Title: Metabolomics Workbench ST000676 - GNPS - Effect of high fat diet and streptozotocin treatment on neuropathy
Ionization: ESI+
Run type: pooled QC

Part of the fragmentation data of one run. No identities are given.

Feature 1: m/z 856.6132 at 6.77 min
abundant, > 40 % at m/z 673.516; 797.505.
less abundant, 10–40 % at m/z 798.600.
low abundance, ≤ 10 % at m/z 146.981; 184.071; 651.535.

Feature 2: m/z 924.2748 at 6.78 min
abundant, > 40 % at m/z 924.270.
less abundant, 10–40 % at m/z 355.070; 371.103; 429.091; 445.120; 889.228.
low abundance, ≤ 10 % at m/z 184.074; 221.077; 223.060; 266.998; 281.053; 295.092; 341.016; 389.102; 415.038; 503.100; 503.117; 519.128; 519.152; 577.122; 630.610; 651.131; 651.152; 792.663; 837.618; 873.211; 889.276; 890.675.

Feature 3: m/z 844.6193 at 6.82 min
abundant, > 40 % at m/z 786.604.
less abundant, 10–40 % at m/z 184.073.

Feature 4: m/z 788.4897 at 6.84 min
abundant, > 40 % at m/z 184.073; 185.076.
less abundant, 10–40 % at m/z 186.077.
low abundance, ≤ 10 % at m/z 86.097; 125.000; 786.086.

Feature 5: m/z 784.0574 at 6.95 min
abundant, > 40 % at m/z 184.073.
low abundance, ≤ 10 % at m/z 125.000; 185.076.

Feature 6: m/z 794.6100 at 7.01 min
abundant, > 40 % at m/z 794.601.
less abundant, 10–40 % at m/z 184.074; 653.552.

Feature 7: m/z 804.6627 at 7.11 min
abundant, > 40 % at m/z 746.612.
less abundant, 10–40 % at m/z 184.074; 804.651.
low abundance, ≤ 10 % at m/z 621.489; 635.545; 663.577.

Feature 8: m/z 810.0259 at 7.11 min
abundant, > 40 % at m/z 184.073.
low abundance, ≤ 10 % at m/z 124.999; 625.535; 626.507; 626.538; 750.507; 750.558; 784.566; 785.599.

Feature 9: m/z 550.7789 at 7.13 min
abundant, > 40 % at m/z 534.526.
less abundant, 10–40 % at m/z 264.270; 534.554.
low abundance, ≤ 10 % at m/z 88.109; 282.281; 282.321.

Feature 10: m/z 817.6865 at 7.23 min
abundant, > 40 % at m/z 184.072; 759.636.
less abundant, 10–40 % at m/z 759.574; 799.668.
low abundance, ≤ 10 % at m/z 465.347; 465.364; 634.611; 758.493; 759.532; 761.566; 761.646.

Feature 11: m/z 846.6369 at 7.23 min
abundant, > 40 % at m/z 788.616; 846.645.
less abundant, 10–40 % at m/z 184.072.

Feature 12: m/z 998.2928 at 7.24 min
abundant, > 40 % at m/z 998.292.
less abundant, 10–40 % at m/z 355.069; 371.102; 429.090; 445.120; 963.260.
low abundance, ≤ 10 % at m/z 147.067; 221.087; 223.065; 266.997; 281.051; 295.101; 297.081; 341.016; 415.040; 503.106; 519.136; 519.159; 593.155; 947.211; 995.086.

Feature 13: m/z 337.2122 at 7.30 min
abundant, > 40 % at m/z 59.063.
low abundance, ≤ 10 % at m/z 277.168; 279.099.

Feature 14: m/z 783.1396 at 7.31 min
abundant, > 40 % at m/z 184.074.
less abundant, 10–40 % at m/z 723.562.
low abundance, ≤ 10 % at m/z 166.061.

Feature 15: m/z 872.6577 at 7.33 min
abundant, > 40 % at m/z 872.654.
less abundant, 10–40 % at m/z 184.073; 814.629.
low abundance, ≤ 10 % at m/z 219.173; 220.176; 417.377; 439.254; 439.267; 557.375; 575.510; 785.530; 785.641; 785.684; 789.592; 789.623; 813.594; 814.708; 855.610; 869.843.

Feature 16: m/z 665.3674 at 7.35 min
abundant, > 40 % at m/z 567.261; 605.316; 623.327; 665.371.
less abundant, 10–40 % at m/z 648.563.
low abundance, ≤ 10 % at m/z 159.083; 215.139; 215.150; 223.052; 259.074; 271.210; 279.112; 305.035; 315.134; 335.177; 361.094; 417.155; 455.136; 485.285; 496.270; 511.186; 511.206; 549.259; 630.553.

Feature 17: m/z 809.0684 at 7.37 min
abundant, > 40 % at m/z 184.072; 625.573; 749.564.
less abundant, 10–40 % at m/z 624.580; 625.516; 748.543; 748.569; 749.503.
low abundance, ≤ 10 % at m/z 146.980; 185.073; 603.537; 624.561; 626.583; 749.467; 749.608; 750.529; 750.576; 784.603; 806.028.

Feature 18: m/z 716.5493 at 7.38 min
abundant, > 40 % at m/z 339.289; 378.279.
less abundant, 10–40 % at m/z 280.309; 293.287; 353.293; 356.984; 462.318; 575.500; 575.534.
low abundance, ≤ 10 % at m/z 184.073; 265.245; 325.275; 392.300; 462.281; 506.355; 575.561.

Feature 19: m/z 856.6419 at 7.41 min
abundant, > 40 % at m/z 798.636; 856.644.
less abundant, 10–40 % at m/z 184.072.
low abundance, ≤ 10 % at m/z 796.630; 797.513.

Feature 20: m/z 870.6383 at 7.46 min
abundant, > 40 % at m/z 812.626; 870.638.
less abundant, 10–40 % at m/z 811.564.
low abundance, ≤ 10 % at m/z 184.073; 687.583; 811.674.

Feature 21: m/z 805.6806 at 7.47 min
abundant, > 40 % at m/z 805.677.
less abundant, 10–40 % at m/z 184.073.
low abundance, ≤ 10 % at m/z 185.075; 359.265; 360.271; 388.303; 622.490; 622.595; 664.577; 746.509; 746.584; 746.614; 747.619; 773.634; 787.675; 795.644.

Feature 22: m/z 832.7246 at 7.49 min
abundant, > 40 % at m/z 184.073; 774.658.
less abundant, 10–40 % at m/z 185.077; 649.521; 773.523.
low abundance, ≤ 10 % at m/z 773.563; 773.650; 773.681; 814.695.

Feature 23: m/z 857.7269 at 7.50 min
abundant, > 40 % at m/z 799.650.
less abundant, 10–40 % at m/z 184.074.
low abundance, ≤ 10 % at m/z 796.640; 798.635.

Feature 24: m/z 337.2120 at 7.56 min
abundant, > 40 % at m/z 59.063; 337.215.
low abundance, ≤ 10 % at m/z 69.072; 81.071; 95.084; 245.218; 263.242; 279.093.

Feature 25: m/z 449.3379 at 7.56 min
abundant, > 40 % at m/z 59.063; 419.312.
less abundant, 10–40 % at m/z 162.951; 262.250.
low abundance, ≤ 10 % at m/z 264.274.

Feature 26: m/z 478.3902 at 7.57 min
abundant, > 40 % at m/z 88.114; 478.394.
less abundant, 10–40 % at m/z 396.423.
low abundance, ≤ 10 % at m/z 88.990; 281.046.

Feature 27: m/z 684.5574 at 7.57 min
abundant, > 40 % at m/z 667.470; 684.562.
less abundant, 10–40 % at m/z 339.294; 611.409; 649.522; 667.522.
low abundance, ≤ 10 % at m/z 293.231; 311.239; 361.266; 385.272; 425.321; 442.220; 495.265; 497.274; 498.272; 499.281; 537.489; 551.325; 553.341; 554.343; 555.341; 607.387; 610.400; 610.413; 663.461; 666.450; 667.551.

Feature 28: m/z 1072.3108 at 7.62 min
abundant, > 40 % at m/z 1072.311.
less abundant, 10–40 % at m/z 355.071; 371.102; 429.090; 445.121; 1037.272.
low abundance, ≤ 10 % at m/z 207.032; 221.085; 223.065; 266.998; 281.050; 297.080; 341.018; 415.037; 503.109; 519.141; 577.127; 815.197; 1021.254.

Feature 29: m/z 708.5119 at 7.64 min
abundant, > 40 % at m/z 708.518.
less abundant, 10–40 % at m/z 495.264; 551.325; 607.398; 663.459.
low abundance, ≤ 10 % at m/z 383.145; 437.324; 439.190; 439.210; 549.493; 567.552; 663.495; 667.242.

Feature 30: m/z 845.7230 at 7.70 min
abundant, > 40 % at m/z 787.671.
less abundant, 10–40 % at m/z 184.073; 845.722.

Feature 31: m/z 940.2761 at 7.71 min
abundant, > 40 % at m/z 355.075; 429.101; 430.081; 813.679.
less abundant, 10–40 % at m/z 237.088; 266.991; 282.047; 356.066; 371.088; 372.105; 373.109; 447.135; 505.112; 891.265; 905.233.

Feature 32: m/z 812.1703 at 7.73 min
abundant, > 40 % at m/z 184.073; 628.588; 752.583; 809.644; 810.658; 812.160.
less abundant, 10–40 % at m/z 627.578; 751.586; 753.583; 776.606; 787.665; 788.664; 788.694.
low abundance, ≤ 10 % at m/z 146.984; 185.072; 626.562; 626.589; 626.618; 629.559; 652.612; 653.620; 750.557; 750.592; 753.536; 777.595; 787.724; 795.679; 810.609.

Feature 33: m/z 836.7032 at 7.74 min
abundant, > 40 % at m/z 653.605; 777.597.
low abundance, ≤ 10 % at m/z 652.599; 776.594.

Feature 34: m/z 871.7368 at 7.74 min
abundant, > 40 % at m/z 813.685.
less abundant, 10–40 % at m/z 184.073; 871.738.
low abundance, ≤ 10 % at m/z 812.562.

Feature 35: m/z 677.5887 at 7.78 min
abundant, > 40 % at m/z 677.582.
less abundant, 10–40 % at m/z 579.541.
low abundance, ≤ 10 % at m/z 59.061; 59.067; 361.151; 369.337; 369.362; 379.301; 495.272; 509.296; 551.333; 579.511; 617.163; 617.197; 660.531.

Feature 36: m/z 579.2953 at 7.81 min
abundant, > 40 % at m/z 301.143.
less abundant, 10–40 % at m/z 579.296.

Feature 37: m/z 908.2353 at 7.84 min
abundant, > 40 % at m/z 908.241.
less abundant, 10–40 % at m/z 355.072; 371.103; 445.120; 850.664.
low abundance, ≤ 10 % at m/z 184.072; 207.028; 223.061; 267.006; 281.053; 297.081; 299.062; 341.016; 429.093; 447.096; 503.099; 503.122; 519.138; 750.602; 835.685; 849.655.

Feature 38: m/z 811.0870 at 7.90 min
abundant, > 40 % at m/z 630.617; 792.672.
less abundant, 10–40 % at m/z 264.269; 612.607; 751.586.
low abundance, ≤ 10 % at m/z 184.075; 252.270; 282.277; 600.612; 627.566; 627.590; 631.626; 648.621; 792.595; 793.667.

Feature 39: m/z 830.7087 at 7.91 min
abundant, > 40 % at m/z 830.702.
less abundant, 10–40 % at m/z 184.073.
low abundance, ≤ 10 % at m/z 185.075; 186.076; 186.087; 531.372; 641.592; 647.507; 652.607; 654.619; 668.664; 764.563; 764.609; 765.589; 771.466; 771.501; 771.547; 771.592; 772.569; 772.611; 772.643; 787.545; 813.604; 823.654; 824.631; 824.671; 824.702; 825.671.

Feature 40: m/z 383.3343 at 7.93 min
abundant, > 40 % at m/z 301.140; 383.332.
low abundance, ≤ 10 % at m/z 104.994; 155.089; 211.147; 322.998.

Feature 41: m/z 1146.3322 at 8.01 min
abundant, > 40 % at m/z 1146.329.
less abundant, 10–40 % at m/z 355.071; 371.102; 429.090; 445.121; 1111.293.
low abundance, ≤ 10 % at m/z 221.082; 223.063; 267.000; 281.051; 295.108; 297.083; 341.019; 415.041; 503.106; 519.142; 577.123; 651.148; 741.194; 1095.250.

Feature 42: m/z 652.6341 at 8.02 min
abundant, > 40 % at m/z 355.284; 379.287; 652.639.
less abundant, 10–40 % at m/z 59.062; 407.308; 435.350; 519.445; 547.475; 575.496.
low abundance, ≤ 10 % at m/z 125.098; 135.113; 263.255; 337.264; 339.293; 353.264; 381.302; 383.324; 435.330; 491.412; 519.421; 575.536; 616.611; 617.539; 617.563; 617.587; 634.600; 634.621; 635.538.

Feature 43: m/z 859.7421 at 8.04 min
abundant, > 40 % at m/z 801.685.
less abundant, 10–40 % at m/z 184.073.
low abundance, ≤ 10 % at m/z 799.440.

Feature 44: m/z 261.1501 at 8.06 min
abundant, > 40 % at m/z 98.976; 99.979.
less abundant, 10–40 % at m/z 141.007; 159.005; 159.041; 160.000.
low abundance, ≤ 10 % at m/z 54.987; 59.062; 140.003; 159.989; 160.039.

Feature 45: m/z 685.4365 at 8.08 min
abundant, > 40 % at m/z 685.440.
less abundant, 10–40 % at m/z 430.094.
low abundance, ≤ 10 % at m/z 73.048; 147.068; 207.031; 208.031; 221.084; 222.085; 266.995; 267.997; 281.053; 282.058; 341.020; 342.016; 355.069; 356.068; 369.349; 400.976; 401.983; 401.996; 429.090; 445.121; 650.545.

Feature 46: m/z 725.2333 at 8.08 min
abundant, > 40 % at m/z 643.534.
less abundant, 10–40 % at m/z 335.124; 665.466; 666.483; 725.230.
low abundance, ≤ 10 % at m/z 327.219; 413.269; 609.389; 664.436; 664.474; 665.506.

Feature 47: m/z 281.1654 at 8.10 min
abundant, > 40 % at m/z 149.023; 150.027; 151.028.
less abundant, 10–40 % at m/z 207.091; 281.166.
low abundance, ≤ 10 % at m/z 121.028; 122.032; 123.034; 205.089; 206.090.

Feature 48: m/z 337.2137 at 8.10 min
abundant, > 40 % at m/z 59.062.
low abundance, ≤ 10 % at m/z 279.090.

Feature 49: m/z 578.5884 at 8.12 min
abundant, > 40 % at m/z 578.584.
less abundant, 10–40 % at m/z 266.283; 560.573.
low abundance, ≤ 10 % at m/z 55.059; 97.105; 247.247; 248.238; 268.297; 284.298; 301.137; 312.332; 560.616; 561.359; 576.757.

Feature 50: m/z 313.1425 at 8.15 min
abundant, > 40 % at m/z 91.056; 149.023.
less abundant, 10–40 % at m/z 205.090.
low abundance, ≤ 10 % at m/z 57.074; 65.042; 65.049; 205.079; 239.062; 296.187; 296.223.

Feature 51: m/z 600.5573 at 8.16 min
abundant, > 40 % at m/z 565.525.
less abundant, 10–40 % at m/z 327.283; 327.298; 600.562.
low abundance, ≤ 10 % at m/z 277.222; 299.263; 309.253; 313.278; 341.292; 383.308; 383.325; 439.376; 583.540.
